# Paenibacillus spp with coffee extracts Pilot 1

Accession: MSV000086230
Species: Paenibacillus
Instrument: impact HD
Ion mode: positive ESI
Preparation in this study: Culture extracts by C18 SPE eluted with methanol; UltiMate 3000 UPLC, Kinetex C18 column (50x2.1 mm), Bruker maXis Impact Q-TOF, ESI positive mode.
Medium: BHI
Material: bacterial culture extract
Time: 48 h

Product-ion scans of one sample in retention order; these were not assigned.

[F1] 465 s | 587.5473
main peaks at m/z 519.2569,520.2646,587.5477.
other peaks at m/z 90.9410,104.9589,163.0074,172.9574,176.0417,186.9702,205.0177,228.9622,240.9451,254.9656,285.0506,331.1776,514.4429,521.2665,585.4172,585.4606,585.5269.

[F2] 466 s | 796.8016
main peaks at m/z 794.5385,796.8002.
other peaks at m/z 380.2339,467.3082,473.9764,493.3177,512.6680,554.3665,612.4048,647.3644,648.3687,728.4935,738.5016,757.5171,782.5331,782.7893,793.5405,793.7917,794.0386,794.1274,794.2023,794.2948.

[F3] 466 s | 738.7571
main peaks at m/z 519.2620,723.9973,724.2489,724.4955,724.7491,724.9994,735.0016,735.2515,735.5040,735.7531,736.0005,738.7556.
other peaks at m/z 214.9426,254.9618,435.2749,673.4984,691.5142,699.4737,710.2369,736.2629,736.5004,736.7339.

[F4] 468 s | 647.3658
main peaks at m/z 608.4212,647.3640.
other peaks at m/z 90.9401,158.9362,172.9552,176.0407,176.9881,184.8629,186.9727,200.9278,209.9231,214.9470,228.9622,240.9468,244.1096,254.9629,268.9753,609.4202,628.7590,629.0848,629.4180,645.5641.

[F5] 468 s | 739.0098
main peaks at m/z 519.2576,723.9969,724.2498,724.4988,724.7480,724.9982,735.2513,735.5060,735.7542,736.0091,739.0099.
other peaks at m/z 214.9457,240.9478,254.9651,409.2617,520.2636,691.5187,709.4848,725.2609,736.1064,736.7578,737.3988.

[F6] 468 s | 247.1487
main peaks at m/z 107.0264,124.0564,148.0591.
other peaks at m/z 65.9944,125.0595,149.0691,165.0864.

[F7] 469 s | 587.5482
main peaks at m/z 519.2571,520.2594,587.5479.
other peaks at m/z 64.9364,104.9583,158.9393,166.9811,172.9563,176.0416,184.8651,186.9750,200.9314,251.1095,268.9840,474.3055,584.2766,585.4496,585.5319.

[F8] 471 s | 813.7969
main peaks at m/z 796.5479,796.8001,797.0521,797.3010,797.5516,797.7990,811.0602,811.3102,811.5605,811.8119,812.0618.
other peaks at m/z 771.7798,772.0308,793.7912,794.0293,794.2900,798.0509,810.1130,810.5558,810.7990,811.2428,811.7415.

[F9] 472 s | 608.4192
main peaks at m/z 608.4178.
other peaks at m/z 90.9392,104.9580,163.0048,172.9558,176.0406,186.9729,214.9465,226.9353,228.9596,240.9479,254.9682,309.1069,605.4082.

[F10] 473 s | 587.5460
main peaks at m/z 519.2556,520.2612,587.5454.
other peaks at m/z 64.9362,90.9393,104.9575,123.0854,158.9393,172.9539,176.0422,186.9710,214.9480,240.9442,474.3089,514.4510,521.2651,585.4463,585.5311.

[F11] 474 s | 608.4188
main peaks at m/z 608.4187.
other peaks at m/z 64.9355,104.9575,123.0109,172.9549,176.0411,176.9876,186.9698,214.9445,240.9475,254.9715,323.1441,605.4241,606.3256,606.4180.

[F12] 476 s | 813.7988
main peaks at m/z 796.5516,796.8014,797.0518,797.3035,797.5495,797.8090,811.0601,811.3127,811.5608,811.8123,812.0630.
other peaks at m/z 473.9815,782.7884,793.5434,794.0427,794.2847,798.0583,800.7984,810.5424,810.8107,810.9918,811.9554.

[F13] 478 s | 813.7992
main peaks at m/z 796.5483,796.8026,797.0504,797.3044,797.5509,811.0607,811.3115,811.5640,811.8147,812.0632.
other peaks at m/z 738.5052,738.7573,793.7877,794.0424,797.8013,798.0494,800.5510,801.0341,810.5358,810.8165,811.7402,811.9552.

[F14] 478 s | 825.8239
main peaks at m/z 686.4449,786.5364,796.5552,796.8019,797.0520,807.8027,808.0552,808.3118,811.0657,811.3091,811.5613,811.8144,812.0663,812.3179,822.0671,822.3190,822.5683,822.8203,823.0677,823.3196,823.5672,825.8232.

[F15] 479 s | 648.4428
main peaks at m/z 172.9545,645.5552,648.4437.
other peaks at m/z 64.9385,176.0466,186.9713,200.9299,214.9460,228.9666,240.9471,244.1100,254.9654,268.9807,310.1989,323.1504,378.9624,505.3310,585.5319,608.4202,645.3501,645.5005,646.5555.

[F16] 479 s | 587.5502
main peaks at m/z 519.2579,520.2639,585.4498,587.5474.
other peaks at m/z 99.0117,104.9587,146.9762,172.9554,176.0432,184.8679,186.9698,230.9169,254.9648,521.2676,585.5297.

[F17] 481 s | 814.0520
main peaks at m/z 796.5518,796.8016,797.0537,797.3042,797.5541,811.0623,811.3130,811.5622,811.8160,812.0651,812.3198.
other peaks at m/z 739.0098,782.7919,793.5463,793.7917,794.0379,794.2870,797.8007,798.0563,810.5562,810.8044,811.9444.

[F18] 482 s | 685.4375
main peaks at m/z 685.4367.
other peaks at m/z 176.0407,240.9460,254.9654,519.2582,682.4549.

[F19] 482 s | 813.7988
main peaks at m/z 796.5483,796.8022,797.0510,797.3024,797.5536,811.0604,811.3112,811.5615,811.8120,812.0614.
other peaks at m/z 454.9647,772.0269,793.7936,794.0403,796.7371,797.8025,798.0496,810.5530,810.8073,811.6927,811.9461,812.1432.

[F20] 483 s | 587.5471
main peaks at m/z 519.2555,520.2614,585.4437,587.5456.
other peaks at m/z 104.9563,123.0086,123.0838,158.9371,172.9534,175.0133,176.0394,186.9730,196.9727,214.9430,240.9483,254.9635,303.1759,485.3531,521.2654,565.9126,584.4910,585.5302.

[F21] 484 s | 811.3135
main peaks at m/z 796.5508,796.8026,797.0548,797.3040,797.5559,808.0581,808.3060,811.3122.
other peaks at m/z 467.3029,771.7782,793.5397,793.7957,794.0484,797.8105,798.0515,807.5546,807.8163,808.5530,808.8063,809.0603,809.5429,809.7344.

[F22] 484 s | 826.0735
main peaks at m/z 686.4417,796.5494,796.8009,797.0581,797.3002,807.8028,808.0580,808.3012,811.0619,811.3165,811.5615,811.8171,812.0628,812.3162,822.0787,822.3206,822.5724,822.8245,823.0656,823.3217,823.5664,826.0728.

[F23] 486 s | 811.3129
main peaks at m/z 796.5505,796.8021,797.0523,797.3060,797.5535,807.8129,808.0563,808.3064,808.5497,811.3127.
other peaks at m/z 525.3504,583.3925,699.4814,771.7808,772.0272,793.7897,797.8006,807.5594,808.8099,809.0619,809.3081,809.5600.

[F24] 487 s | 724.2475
main peaks at m/z 685.4359,686.4401,724.2436.
other peaks at m/z 186.9714,214.9479,240.9493,254.9675,380.2376,409.2625,519.2603,525.3502,667.4601,667.7830,670.9634,687.4422,703.4554,709.4842,709.7354,709.9857,710.2366,721.3832,721.4845.

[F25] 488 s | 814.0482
main peaks at m/z 796.5483,796.8008,797.0506,797.3011,797.5532,811.0598,811.3099,811.5620,811.8116,812.0643,812.3151.
other peaks at m/z 612.9099,738.7563,771.7706,794.0416,794.2942,794.5433,797.8029,798.3024,810.5557,810.8041,811.1912.

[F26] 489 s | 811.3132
main peaks at m/z 796.5509,796.8022,797.0523,797.3036,797.5561,808.0522,808.3071,808.5597,811.3120.
other peaks at m/z 254.9660,435.2791,612.4153,724.7487,771.7766,793.7947,794.0461,797.8068,807.5460,807.8094,808.8058,809.0535,809.1379.

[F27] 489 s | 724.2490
main peaks at m/z 685.4380,686.4402,724.2493.
other peaks at m/z 254.9654,380.2402,409.2542,438.2841,467.3018,512.6741,519.2604,525.3467,554.3696,612.4200,667.7848,668.1256,687.4457,688.4545,709.4809,709.7340,709.9868,710.2456,721.2969.

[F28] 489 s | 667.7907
main peaks at m/z 519.2555,667.7864.
other peaks at m/z 104.9582,117.0587,132.9581,166.9802,172.9582,176.0402,186.9730,196.9679,214.9494,226.9319,228.9598,235.9715,240.9450,254.9661,496.3321,520.2592,583.8886,585.4536,665.3370,665.5495.

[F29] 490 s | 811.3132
main peaks at m/z 796.5509,796.8009,797.0527,797.3045,797.5531,808.0538,808.3090,808.5584,811.3145.
other peaks at m/z 254.9651,409.2597,512.6702,670.4553,724.0029,738.7637,793.7881,797.8055,807.5592,807.8051,808.8059,809.0556,809.3046.

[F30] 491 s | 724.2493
main peaks at m/z 685.4380,686.4410,724.2471.
other peaks at m/z 240.9502,380.2275,438.2838,467.3090,473.9813,496.8295,525.3461,585.4489,641.9393,667.4565,687.4442,709.4862,709.7307,709.9838,710.2332,721.4924.

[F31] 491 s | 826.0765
main peaks at m/z 686.4432,787.0361,796.8040,797.0536,797.3000,807.8079,808.0531,808.3015,811.0640,811.3114,811.5645,811.8153,812.0605,812.3192,822.0757,822.3200,822.5685,822.8177,823.0662,823.3234,823.5736,826.0728.

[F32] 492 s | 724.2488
main peaks at m/z 685.4382,686.4412,724.2468.
other peaks at m/z 438.2807,667.4498,667.7948,687.4445,703.4456,709.4824,709.7354.

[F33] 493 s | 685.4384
main peaks at m/z 685.4384.

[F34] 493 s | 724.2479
main peaks at m/z 685.4385,686.4417,724.2477.
other peaks at m/z 687.4441.

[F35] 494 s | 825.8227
main peaks at m/z 685.4395,686.4399,687.4462,786.2804,786.5450,796.7961,797.0537,797.3104,811.0584,811.3141,811.5619,811.8147,812.0647,812.3251,822.0669,822.3200,822.5697,822.8161,823.0706,823.3179,823.5692,825.8232.

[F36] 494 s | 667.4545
main peaks at m/z 496.2607,519.2577,667.4532.
other peaks at m/z 104.9570,172.9542,176.0405,186.9709,214.9458,228.9661,240.9467,254.9612,389.2447,437.1933,495.2654,520.2682,521.2617,551.3289,552.3228,608.3918,664.4575,665.4301,665.5693.

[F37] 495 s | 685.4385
main peaks at m/z 685.4378.

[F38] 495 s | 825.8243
main peaks at m/z 685.4362,686.4399,687.4457,796.8022,811.0640,811.3153,811.5657,811.8116,812.0624,822.0624,822.3178,822.5666,822.8203,823.0742,823.3203,825.8228.
other peaks at m/z 688.4495,786.5438,796.5587,797.0450,797.3092,808.5643.

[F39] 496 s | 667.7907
main peaks at m/z 172.9547,268.9866,496.2667,519.2595,552.3309,608.3936,664.4571,667.7902.
other peaks at m/z 90.9395,104.9584,158.9369,186.9671,214.9464,226.9283,371.2283,495.2587,520.2548,665.3779.

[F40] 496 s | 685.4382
main peaks at m/z 685.4378.

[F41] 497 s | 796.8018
main peaks at m/z 796.8012.
other peaks at m/z 435.2796,454.9608,467.3046,473.9687,493.6584,496.3277,525.3490,583.8923,724.2489,724.4927,738.7685,739.0023,739.5037,782.7822,783.0338,783.2928,793.5396,793.7930,794.0428,794.3101,794.5394.

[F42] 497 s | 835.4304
main peaks at m/z 685.4373,686.4404,687.4446,796.8008.
other peaks at m/z 172.9541,173.0525,688.4467,726.4658,796.5458,797.0513,797.3004,797.5531,797.8007,811.3099,811.5579,811.8152,822.3254,822.5702,833.0739,833.3273,833.5718,833.8214.

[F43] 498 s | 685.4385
main peaks at m/z 685.4381.

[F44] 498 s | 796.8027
main peaks at m/z 796.8020.
other peaks at m/z 215.1243,409.2614,435.2766,467.2997,473.9757,493.3260,496.3279,525.3488,641.4377,724.4968,738.7586,750.2785,753.5244,782.7817,783.0419,793.5422,793.7925,794.0438,794.1392,794.3171,794.5458.

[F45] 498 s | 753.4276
main peaks at m/z 685.4384,686.4416,687.4454.
other peaks at m/z 88.0756,688.4530,703.4518,723.9988,724.2433,735.2586,735.5059,736.0073,738.5026,738.7618,739.0185,739.2671,739.5125,749.7651,750.0188,750.2652,750.5175.

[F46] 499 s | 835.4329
main peaks at m/z 685.4382,686.4419,687.4459.
other peaks at m/z 172.9553,173.0526,176.0412,688.4517,796.5516,796.8018,797.0513,797.3024,797.5543,811.3095,811.5642,811.8147,812.0640,822.3219,822.5765,833.0776,833.3265,833.5817,833.8212.

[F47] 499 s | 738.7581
main peaks at m/z 685.4400,723.9904,724.2479,724.5009,724.7510,735.2586,735.5084,735.7548,736.0051,738.7575.
other peaks at m/z 435.2776,438.2843,519.2590,583.3937,670.4614,686.8046,687.1398,725.0017,725.2473,735.0037,736.2626,736.4963.

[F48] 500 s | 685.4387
main peaks at m/z 685.4382.

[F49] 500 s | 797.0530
main peaks at m/z 797.0533.
other peaks at m/z 473.9718,474.3093,493.6585,496.3263,525.8458,532.0172,571.0481,663.4577,670.4462,728.4970,738.7556,750.0236,753.2660,761.2769,764.5255,793.5428,793.7919,794.0406,794.2954,794.5396,794.9208.

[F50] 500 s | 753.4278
main peaks at m/z 685.4376,686.4432,687.4438.
other peaks at m/z 88.0758,688.4465,703.4472,726.4639,735.0016,735.2569,738.5098,738.7551,739.0103,739.2620,749.7697,750.0203,750.2679,750.5118.

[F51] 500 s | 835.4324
main peaks at m/z 685.4375,686.4419,687.4423.
other peaks at m/z 173.0549,688.4462,796.5475,796.8019,797.0505,797.3044,797.5548,797.8101,811.3154,811.5532,811.8019,822.3184,822.5641,822.8173,833.0765,833.2405,833.3268,833.5761,833.8271.

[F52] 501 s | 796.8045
main peaks at m/z 796.8038.
other peaks at m/z 130.1295,409.2607,435.2791,438.2834,607.3879,641.4376,642.4296,739.0058,739.2596,750.0269,753.2642,753.5222,782.5291,782.7895,783.0436,793.5483,793.7927,793.9442,794.0424,794.2977,794.5378.

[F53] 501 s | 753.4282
main peaks at m/z 685.4388,686.4420,687.4454.
other peaks at m/z 88.0755,688.4543,703.4493,724.2472,735.2514,738.5052,738.7548,739.0096,739.2584,749.7625,750.0225,750.2665,750.5157.

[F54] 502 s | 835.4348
main peaks at m/z 685.4389,686.4431,687.4456.
other peaks at m/z 173.0529,688.4463,796.5494,796.8036,797.0496,797.3041,797.5569,797.8024,811.3107,811.5619,811.8273,812.0692,822.0778,822.3266,822.5741,822.8215,833.3257,833.5760,833.8347.

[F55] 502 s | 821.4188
main peaks at m/z 685.4391,686.4420,687.4466.
other peaks at m/z 158.1279,688.4482,703.4520,797.0560,797.3018,811.3082,811.5634,818.5616,819.0585,819.3079,819.5621,819.8168.

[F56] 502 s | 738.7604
main peaks at m/z 685.4374,724.0014,724.2463,724.5011,724.7538,735.2557,735.5046,735.7586,736.0084,738.7601.
other peaks at m/z 496.3312,554.3630,686.4466,686.7924,687.1422,687.4633,724.9932,735.0027,735.8362,736.1688,736.2501,736.5128.

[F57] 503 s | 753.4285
main peaks at m/z 685.4387,686.4418,687.4458.
other peaks at m/z 88.0757,688.4495,703.4457,738.5109,738.7555,739.0083,749.7615,750.0155,750.2627.

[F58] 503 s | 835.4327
main peaks at m/z 685.4395,686.4428,687.4456.
other peaks at m/z 173.0529,175.0082,176.0422,688.4508,703.4565,726.4629,796.5485,796.7996,797.0503,797.3035,797.5554,811.0502,811.3099,811.5550,822.3215,833.0776,833.3271,833.5779,833.8249.

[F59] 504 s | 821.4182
main peaks at m/z 685.4394,686.4416,687.4452.
other peaks at m/z 156.9598,158.1280,688.4509,703.4478,796.8122,797.0566,797.3094,797.8054,819.3182,819.5608.

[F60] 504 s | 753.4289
main peaks at m/z 685.4398,686.4427,687.4471.
other peaks at m/z 88.0759,688.4496,703.4525,738.5043,738.7647,739.0083,739.2622,749.7661,750.0159,750.2706.
